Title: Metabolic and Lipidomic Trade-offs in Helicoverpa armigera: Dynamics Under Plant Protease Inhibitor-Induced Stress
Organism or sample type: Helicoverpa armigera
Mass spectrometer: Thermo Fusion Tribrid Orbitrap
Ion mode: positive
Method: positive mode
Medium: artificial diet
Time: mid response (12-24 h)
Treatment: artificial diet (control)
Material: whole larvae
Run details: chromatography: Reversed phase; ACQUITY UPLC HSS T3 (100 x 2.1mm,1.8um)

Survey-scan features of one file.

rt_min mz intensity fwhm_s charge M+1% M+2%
2.16 311.256 1.2e6 14 1 17 -
2.19 836.536 1.7e6 5 - - -
2.19 277.214 1.7e6 16 - - -
2.19 610.305 1.4e6 5 - - -
2.19 279.230 1.0e6 16 - - -
2.19 383.288 1.0e6 14 1 17 -
2.19 354.334 9.3e5 18 - - -
2.22 542.318 3.4e7 9 1 30 5
2.22 1061.647 1.5e7 7 1 54 18
2.22 558.292 6.0e6 9 1 27 -
2.22 801.983 2.8e6 7 2 64 -
2.25 520.360 3.8e6 18 1 28 -
2.25 520.367 2.2e6 18 1 19 -
2.25 482.321 2.1e6 18 1 23 -
2.25 1062.149 1.6e6 9 - - -
2.28 520.337 9.1e8 19 1 29 5
2.28 1039.665 4.7e7 12 1 60 21
2.28 502.326 2.6e6 19 - - -
2.28 521.316 2.1e6 21 - - -
2.28 523.874 1.4e6 9 - - -
2.28 516.835 1.4e6 9 - - -
2.28 1050.652 1.2e6 11 2 124 -
2.31 997.619 1.9e7 14 1 55 19
2.31 520.307 2.2e6 19 1 28 -
2.33 478.290 1.1e8 19 1 26 4
2.33 955.572 4.7e6 14 1 51 17
2.33 337.271 4.7e6 14 1 20 -
2.33 1019.601 2.8e6 27 1 58 19
2.36 500.272 2.3e6 30 1 23 -
2.36 520.301 1.5e6 16 1 41 -
2.39 524.294 3.0e6 27 1 28 -
2.42 424.339 5.3e6 14 1 27 3
2.48 409.303 3.1e7 14 1 25 3
2.48 504.320 1.1e7 23 1 34 5
2.48 431.285 4.3e6 16 1 22 -
2.48 950.615 3.0e6 14 1 61 19
2.48 487.294 2.0e6 21 1 38 -
2.48 1006.624 1.1e6 16 1 57 14
2.57 508.336 1.3e6 14 1 31 -
2.63 374.360 5.9e6 14 1 24 3
2.66 849.664 1.2e6 11 1 48 17
2.69 330.334 1.0e8 14 1 22 2
2.81 532.352 1.9e6 25 1 34 12
2.93 286.308 4.7e6 16 1 18 2
2.93 814.552 1.3e6 11 1 49 9
2.96 496.337 8.5e7 14 1 27 4
2.96 518.319 1.1e7 16 1 27 -
2.96 534.292 1.4e6 14 1 29 7
2.99 400.376 1.2e6 23 1 28 4
3.04 356.350 2.5e7 21 1 24 3
3.19 400.339 4.3e6 13 1 24 3
3.19 385.303 4.0e6 16 1 27 3
3.22 342.371 1.8e6 13 1 28 -
3.25 544.334 3.0e7 20 1 27 5
3.25 560.308 3.1e6 20 1 27 6
3.25 612.321 1.8e6 22 1 27 6
3.28 805.007 1.5e6 13 2 92 -
3.28 1039.663 1.2e6 14 1 56 25
3.28 504.342 1.0e6 16 1 32 -
3.31 522.352 3.2e8 16 1 28 5
3.31 1043.697 8.5e6 11 1 56 20
3.31 1065.679 6.6e6 13 1 60 18
3.31 1017.682 1.7e6 11 1 61 20
3.31 454.290 1.6e6 14 1 21 2
3.34 480.305 2.7e7 14 1 24 4
3.34 1001.651 3.2e6 11 1 53 17
3.34 1023.632 1.5e6 13 1 58 15
3.34 339.287 1.4e6 14 1 19 -
3.37 502.288 1.4e6 29 1 25 -
3.49 426.355 7.9e6 16 1 29 4
3.58 411.319 6.3e6 16 1 26 3
3.58 309.240 2.1e6 20 1 22 -
3.58 433.301 1.1e6 16 1 22 3
3.64 485.287 1.2e7 14 1 33 6
3.64 502.313 9.8e6 16 1 32 -
3.64 523.242 3.2e6 20 1 34 6
3.64 1028.613 1.6e6 11 1 62 25
3.64 1006.632 1.5e6 12 1 62 25
3.67 507.268 6.4e6 16 1 33 6
3.67 530.344 3.2e6 20 1 37 -
3.67 548.368 2.1e6 14 1 30 5
3.85 510.352 2.3e6 16 1 28 5
4.17 531.271 2.5e6 16 1 35 7
4.17 548.297 1.4e6 16 1 34 7
4.35 402.391 3.2e6 14 1 26 4
4.35 377.264 1.6e6 25 1 24 3
4.41 358.366 5.5e7 14 1 24 3
4.41 534.448 3.8e6 14 1 37 6
4.69 311.256 1.9e6 14 1 21 2
4.75 314.340 2.1e6 14 1 20 2
4.80 315.251 1.4e7 14 1 20 1
4.80 337.233 7.4e6 13 1 19 2
4.80 259.189 1.9e6 14 1 16 -
4.80 360.308 1.3e6 13 1 23 2
4.92 695.388 3.4e6 14 1 44 9
4.92 682.359 1.6e6 11 1 42 10
4.92 702.490 1.0e6 11 1 43 11
4.95 674.459 1.3e7 14 1 44 10
4.95 654.328 1.1e7 13 1 38 8
4.95 679.414 8.5e6 13 1 41 10
4.95 659.283 2.7e6 13 1 37 8
4.95 637.302 2.7e6 13 1 37 9
4.95 747.401 9.9e5 11 1 46 12
4.98 428.370 4.9e6 18 1 28 4
5.01 427.300 7.4e6 15 1 24 3
5.01 387.308 1.3e6 13 1 25 3
5.14 372.345 1.4e6 13 1 21 3
5.20 524.368 6.7e6 15 1 28 5
5.20 546.350 1.9e6 13 1 27 5
5.23 601.367 9.7e5 11 1 41 8
5.53 428.407 7.5e6 13 1 29 4
5.62 353.264 5.1e6 18 1 20 2
5.74 532.396 3.2e6 13 1 36 6
5.74 437.339 2.3e6 13 1 32 5
5.74 455.349 1.9e6 15 1 32 6
5.74 537.352 1.8e6 16 1 33 7
5.89 523.373 1.1e7 11 1 36 6
5.92 423.359 1.2e7 15 1 33 5
5.92 441.370 4.1e6 15 1 31 5
5.92 405.349 2.6e6 15 1 34 5
5.92 539.346 1.5e6 11 1 34 5
5.92 518.417 1.4e6 15 1 36 6
5.92 501.391 9.7e5 15 1 32 8
6.07 562.480 1.1e6 13 1 36 8
6.07 408.306 9.7e5 13 1 24 4
6.32 398.433 1.4e6 13 1 26 4
6.82 456.402 1.8e6 16 1 29 4
6.85 455.332 6.8e6 13 1 27 4
6.91 703.521 1.0e6 11 1 45 12
7.04 485.501 1.2e6 15 1 34 4
7.13 816.570 2.2e6 17 1 49 14
7.13 838.552 9.5e5 13 1 44 14
7.19 434.360 1.0e7 13 1 30 4
7.19 357.313 4.5e6 13 1 28 4
7.19 439.315 2.0e6 13 1 30 4
7.19 339.302 1.4e6 13 1 26 4
7.22 456.438 3.6e7 13 1 30 4
7.28 478.420 1.4e6 13 1 24 5
7.34 381.295 9.7e6 13 1 21 2
7.34 739.602 2.2e6 13 1 52 14
7.49 703.521 1.1e6 11 1 44 -
7.74 391.282 1.7e6 14 1 24 3
7.74 546.342 1.1e6 13 1 31 5
7.95 796.544 1.2e6 27 1 48 -
7.98 798.560 1.5e6 24 1 50 -
8.19 528.495 1.8e6 23 1 35 6
8.25 513.532 1.0e6 14 - - -
8.46 615.456 3.0e6 9 1 38 -
8.46 610.500 2.4e6 9 1 38 -
8.46 705.537 9.5e5 14 1 44 -
8.49 484.470 1.2e8 25 1 33 6
8.49 617.472 1.4e6 9 1 43 7
8.49 932.619 1.1e6 9 1 60 -
8.52 506.451 1.2e6 9 1 32 5
8.52 668.542 1.1e6 22 1 45 -
8.58 675.672 2.6e7 11 1 49 12
8.58 338.339 1.8e7 13 1 24 3
8.58 360.321 2.8e6 11 1 23 -
8.58 697.654 1.1e6 11 1 50 11
8.61 934.635 2.3e7 11 1 62 20
8.64 939.589 4.5e6 13 1 61 22
8.67 673.497 1.8e6 22 1 43 11
8.67 635.495 9.6e5 13 1 44 10
8.67 707.553 9.3e5 25 1 44 10
8.73 431.176 2.8e7 15 1 28 4
8.73 800.576 1.2e6 20 1 49 -
8.76 798.559 2.5e6 20 1 48 -
8.91 381.370 1.7e6 13 1 27 4
8.94 687.527 9.8e6 15 1 44 8
8.97 709.508 1.4e6 15 1 46 11
9.00 556.527 2.5e6 15 1 36 7
9.07 612.516 1.3e6 22 1 40 9
9.10 498.485 1.3e6 16 1 34 5
9.22 502.422 4.8e6 13 1 37 7
9.25 778.533 5.0e6 17 1 50 13
9.25 507.378 1.9e6 13 1 35 7
9.31 670.464 3.8e6 13 1 42 11
9.41 556.526 5.7e6 15 1 38 7
9.41 800.575 2.9e6 19 1 46 -
9.41 876.554 1.2e6 24 1 53 15
9.41 368.386 1.1e6 15 1 25 4
9.44 559.468 2.6e6 30 1 39 8
9.47 599.461 3.0e6 19 1 40 8
9.47 673.524 3.0e6 17 1 47 62
9.50 577.479 1.5e6 15 1 40 6
9.60 728.518 2.4e6 11 1 40 9
9.60 653.471 9.2e5 11 1 58 -
9.63 663.526 6.2e6 11 1 40 7
9.63 784.507 2.9e6 13 1 43 11
9.63 782.565 1.1e6 46 1 64 -
9.66 534.482 3.8e6 11 1 37 -
9.66 512.483 3.4e6 16 - - -
9.66 512.478 2.9e6 16 1 35 -
9.66 512.471 1.3e6 9 1 34 -
9.69 512.501 5.3e8 14 1 36 6
9.69 689.542 6.2e6 16 1 46 11
9.72 512.530 1.3e6 14 1 16 -
9.78 512.472 9.2e5 9 - - -
9.81 738.502 3.9e7 14 1 46 12
9.81 754.533 9.0e6 18 1 48 13
9.81 431.349 7.2e6 14 1 31 5
9.81 804.549 5.9e6 13 1 61 13
9.81 760.484 3.2e6 14 1 50 -
9.81 633.493 1.9e6 14 1 35 8
9.81 711.524 1.7e6 18 1 52 -
9.81 782.465 1.3e6 11 1 60 -
9.81 776.515 1.1e6 11 1 46 -
9.81 453.331 1.0e6 14 1 37 -
9.81 826.531 9.7e5 9 1 60 -
9.84 597.445 1.2e6 16 1 37 -
9.90 852.554 3.2e6 13 1 60 12
9.90 803.032 1.8e6 11 1 26 -
9.93 780.549 3.1e8 11 1 49 14
9.93 802.531 3.1e7 11 1 47 8
9.93 675.539 2.7e7 11 1 39 8
9.93 592.490 3.3e6 14 1 44 -
9.93 697.521 3.1e6 11 1 38 8
9.93 870.518 2.8e6 13 1 57 22
9.93 818.505 1.2e6 11 1 59 14
9.93 835.527 9.5e5 11 1 52 20
9.96 594.506 3.9e6 15 1 36 -
9.96 584.557 2.4e6 16 1 34 8
9.96 409.401 2.1e6 13 1 29 -
9.96 538.516 1.3e6 26 1 51 13
9.96 780.516 1.2e6 11 - - -
9.96 665.542 1.2e6 22 1 51 -
10.08 535.469 1.8e6 29 1 35 8
10.11 553.479 1.3e6 15 1 37 7
10.11 528.495 1.0e6 18 1 32 8
10.14 650.532 4.2e6 15 1 42 10
10.14 764.539 1.9e6 19 1 46 13
10.14 575.462 1.8e6 35 1 39 7
10.14 687.539 1.1e6 22 1 39 -
10.14 688.487 1.0e6 17 1 51 10
10.17 601.477 4.7e6 19 1 43 8
10.17 878.570 4.1e6 19 1 49 14
10.17 596.521 3.7e6 20 1 40 9
10.17 717.550 3.7e6 17 1 42 10
10.17 655.487 3.6e6 15 1 44 8
10.17 579.495 3.5e6 19 1 36 8
10.20 768.549 3.9e6 20 1 46 13
10.23 698.495 3.5e6 13 1 49 10
10.26 526.516 2.3e6 13 1 38 6
10.26 743.537 1.7e6 13 1 24 4
10.29 752.516 3.1e6 11 1 44 -
10.33 613.476 1.0e6 7 1 47 -
10.36 730.534 3.4e7 15 1 43 10
10.36 561.484 5.8e6 26 1 36 9
10.36 786.522 4.0e6 25 1 47 12
10.36 778.531 3.2e6 13 1 48 -
10.36 396.417 2.6e6 9 1 26 -
10.36 608.521 1.9e6 9 1 36 -
10.36 591.495 1.5e6 13 - - -
10.36 677.556 1.3e6 13 1 44 16
10.36 573.484 1.0e6 14 1 49 -
10.36 784.481 9.3e5 7 1 41 -
10.39 756.549 6.3e7 28 1 46 12
10.39 714.502 6.1e7 11 1 40 10
10.39 762.499 7.9e6 9 1 46 6
10.39 659.508 2.8e6 13 1 45 -
10.39 736.484 2.6e6 9 1 45 -
10.39 740.557 1.3e6 11 - - -
10.39 832.579 1.1e6 9 1 63 -
10.39 740.479 1.0e6 14 - - -
10.42 740.518 1.9e8 12 1 45 11
10.42 806.565 4.2e6 7 1 66 15
10.42 568.490 1.0e6 25 1 43 -
10.45 689.555 4.4e6 21 1 48 -
10.45 584.557 2.0e6 16 1 34 -
10.45 599.499 1.3e6 9 - - -
10.45 202.076 1.2e6 17 - - -
10.45 551.463 1.2e6 14 1 40 -
10.45 854.570 1.1e6 16 - - -
10.45 1174.803 1.0e6 17 - - -
10.47 789.099 1.5e6 15 - - -
10.47 776.113 1.5e6 5 - - -
10.47 782.487 1.4e6 14 - - -
10.53 782.608 6.5e6 21 - - -
10.53 782.620 2.8e6 21 - - -
10.56 782.565 1.4e9 21 1 48 13
10.56 701.554 2.6e7 19 1 43 12
10.56 783.525 5.1e6 17 1 26 -
10.56 719.566 2.3e6 21 1 39 -
10.56 702.502 1.6e6 15 - - -
10.56 691.558 1.4e6 36 - - -
10.56 1195.324 1.2e6 22 - - -
10.56 570.506 1.0e6 17 - - -
10.59 596.521 2.8e6 19 - - -
10.59 793.553 2.1e6 24 2 111 -
10.59 1196.328 1.6e6 22 - - -
10.62 1184.333 2.0e6 17 2 157 -
10.62 731.566 1.5e6 21 1 52 -
10.65 782.632 1.3e6 24 - - -
10.68 805.048 2.7e6 26 1 14 -
10.68 796.587 1.6e6 14 1 52 -
10.68 653.550 1.0e6 21 - - -
10.70 1194.810 5.2e6 12 1 87 43
10.73 626.531 9.9e5 16 1 52 -
10.76 744.549 2.2e7 16 1 49 10
10.76 652.547 2.8e6 19 - - -
10.79 540.532 4.0e8 11 1 37 7
10.79 804.546 4.7e7 28 1 45 10
10.79 661.524 1.8e7 12 1 39 8
10.79 880.585 1.4e7 19 1 57 19
10.79 863.559 4.3e6 19 1 53 17
10.79 808.580 3.3e6 14 1 43 10
10.79 728.518 3.1e6 12 1 47 -
10.79 872.532 2.5e6 14 1 53 -
10.79 766.531 2.1e6 9 1 34 -
10.79 534.485 2.0e6 11 1 41 -
10.79 603.531 2.0e6 19 1 48 12
10.79 690.503 1.8e6 12 1 40 14
10.79 612.589 1.6e6 11 1 37 -
10.79 885.540 1.5e6 16 - - -
10.79 563.500 1.5e6 12 1 52 -
10.79 779.534 1.5e6 11 - - -
10.79 820.521 1.5e6 21 1 42 -
10.79 510.484 1.4e6 11 1 42 -
10.79 683.506 1.3e6 12 1 35 -
10.79 762.522 1.2e6 12 1 34 -
10.79 766.554 9.6e5 12 - - -
10.79 826.600 9.2e5 21 - - -
10.79 492.474 9.2e5 12 1 40 -
10.82 540.555 2.3e6 9 1 38 -
10.82 540.512 2.0e6 9 1 29 -
10.85 770.565 1.3e7 19 1 47 14
10.85 608.521 9.4e5 12 1 45 -
10.88 788.538 1.5e7 11 1 44 12
10.88 566.547 3.0e6 16 1 33 6
10.88 703.534 2.3e6 12 1 36 -
10.88 724.524 1.8e6 12 1 41 -
10.91 716.518 1.8e8 11 1 43 10
10.91 738.500 7.2e6 11 1 44 -
10.91 575.500 1.5e6 16 1 53 -
10.94 724.567 1.7e6 14 1 50 68
10.94 610.537 1.5e6 14 1 42 -
10.94 706.534 1.2e6 14 1 53 -
10.97 593.510 1.3e6 16 - - -
10.97 742.573 1.1e6 10 1 42 -
11.00 742.534 1.8e8 16 1 44 11
11.00 703.570 1.2e8 12 1 43 11
11.00 764.515 5.7e6 14 1 48 -
11.00 733.580 1.9e6 17 1 54 14
11.03 732.549 1.8e7 12 1 45 11
11.03 725.552 2.9e6 14 1 40 10
11.03 606.505 1.0e6 26 1 46 -
11.06 715.571 3.0e6 16 1 50 10
11.08 745.580 1.3e7 14 1 48 10
11.08 758.532 3.6e6 10 - - -
11.08 745.542 2.6e6 16 - - -
11.11 758.565 7.5e8 15 1 47 12
11.11 780.547 1.6e7 28 1 47 -
11.11 279.230 1.8e6 15 1 27 -
11.11 654.563 1.4e6 12 1 34 -
11.11 740.541 9.2e5 14 1 47 -
11.14 632.521 4.4e6 14 1 45 10
11.14 768.549 1.6e6 17 - - -
11.14 769.554 1.4e6 15 2 58 -
11.14 675.539 1.2e6 15 1 61 -
11.14 784.647 9.6e5 24 - - -
11.17 784.624 4.8e6 19 - - -
11.17 687.539 2.7e6 17 1 43 -
11.17 784.525 2.3e6 16 1 47 -
11.17 882.602 2.1e6 12 1 50 24
11.17 518.490 1.8e6 12 1 36 -
11.17 758.513 1.7e6 12 - - -
11.20 784.580 8.1e8 23 1 48 12
11.20 785.539 2.4e6 21 1 23 -
11.20 783.067 1.5e6 21 - - -
11.20 1174.349 1.3e6 16 2 142 -
11.20 1161.843 1.2e6 15 2 72 -
11.23 784.538 5.0e6 21 1 49 11
11.23 784.547 4.6e6 15 1 54 12
11.23 784.636 1.6e6 23 1 45 -
11.23 795.571 1.4e6 21 - - -
11.23 784.513 1.3e6 19 - - -
11.23 798.603 9.6e5 14 1 75 -
11.23 705.550 9.5e5 23 1 60 -
11.28 730.533 6.4e6 16 1 45 -
11.31 705.587 2.2e6 19 1 54 -
11.31 1185.339 1.2e6 21 2 134 -
11.34 807.064 1.6e6 14 1 22 -
11.37 806.561 2.1e7 26 1 51 10
11.37 612.589 2.0e6 12 1 35 10
11.37 874.550 1.7e6 11 1 42 -
11.37 793.553 1.5e6 21 2 92 -
11.37 796.073 1.3e6 19 - - -
11.40 582.505 2.4e6 14 1 39 -
11.40 610.537 1.3e6 14 1 47 -
11.43 810.595 1.3e7 19 1 47 13
11.43 747.568 2.9e6 11 1 30 -
11.43 740.516 2.4e6 12 1 49 -
11.43 750.539 1.0e6 25 1 59 -
11.46 718.533 4.9e7 12 1 43 11
11.46 790.554 2.5e6 14 1 55 11
11.49 747.596 1.4e7 14 1 48 12
11.52 726.538 1.9e7 12 1 50 -
11.52 689.555 1.3e7 12 1 38 12
11.52 717.586 1.1e7 17 1 44 9
11.52 538.516 7.0e6 12 1 43 -
